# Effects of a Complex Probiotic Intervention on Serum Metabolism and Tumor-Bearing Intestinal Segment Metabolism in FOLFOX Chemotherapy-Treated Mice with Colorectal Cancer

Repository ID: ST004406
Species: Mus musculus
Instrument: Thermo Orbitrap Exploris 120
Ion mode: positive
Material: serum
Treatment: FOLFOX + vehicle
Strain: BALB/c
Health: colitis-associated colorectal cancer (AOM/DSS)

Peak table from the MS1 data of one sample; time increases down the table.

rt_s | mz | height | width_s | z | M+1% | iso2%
123 | 231.141 | 8.6e5 | 3 | - | - | -
123 | 925.518 | 7.2e5 | 5 | 1 | 49 | -
123 | 100.039 | 6.6e5 | 9 | - | - | -
123 | 452.277 | 6.2e5 | 3 | - | - | -
123 | 104.107 | 5.9e5 | 17 | - | - | -
123 | 538.386 | 5.7e5 | 4 | - | - | -
123 | 122.071 | 5.0e5 | 21 | - | - | -
123 | 88.076 | 4.9e5 | 29 | - | - | -
123 | 784.584 | 4.9e5 | 7 | - | - | -
123 | 326.196 | 4.9e5 | 3 | - | - | -
123 | 927.532 | 4.5e5 | 3 | - | - | -
123 | 211.039 | 4.4e5 | 6 | - | - | -
123 | 149.023 | 4.2e5 | 36 | - | - | -
123 | 310.201 | 3.1e5 | 3 | - | - | -
123 | 790.557 | 2.8e5 | 3 | - | - | -
123 | 128.071 | 2.8e5 | 21 | - | - | -
123 | 910.549 | 2.6e5 | 5 | - | - | -
123 | 159.076 | 2.5e5 | 7 | - | - | -
123 | 479.230 | 2.2e5 | 4 | - | - | -
123 | 184.003 | 2.1e5 | 5 | - | - | -
123 | 402.321 | 1.8e5 | 3 | - | - | -
123 | 614.484 | 1.7e5 | 13 | - | - | -
123 | 785.516 | 1.6e5 | 3 | - | - | -
123 | 170.012 | 1.6e5 | 6 | - | - | -
123 | 725.556 | 1.6e5 | 3 | - | - | -
123 | 139.123 | 1.5e5 | 18 | - | - | -
123 | 628.500 | 1.4e5 | 8 | - | - | -
123 | 140.082 | 1.3e5 | 21 | - | - | -
123 | 172.097 | 1.1e5 | 7 | - | - | -
123 | 279.093 | 1.1e5 | 34 | - | - | -
124 | 288.217 | 2.6e6 | 3 | 1 | 16 | -
124 | 125.071 | 1.2e6 | 32 | - | - | -
124 | 315.134 | 9.3e5 | 3 | - | - | -
124 | 169.076 | 8.7e5 | 19 | - | - | -
124 | 128.082 | 8.6e5 | 25 | - | - | -
124 | 358.259 | 7.1e5 | 4 | - | - | -
124 | 622.291 | 5.6e5 | 3 | - | - | -
124 | 452.313 | 5.5e5 | 3 | - | - | -
124 | 588.365 | 4.8e5 | 4 | 1 | 37 | -
124 | 274.274 | 4.8e5 | 34 | - | - | -
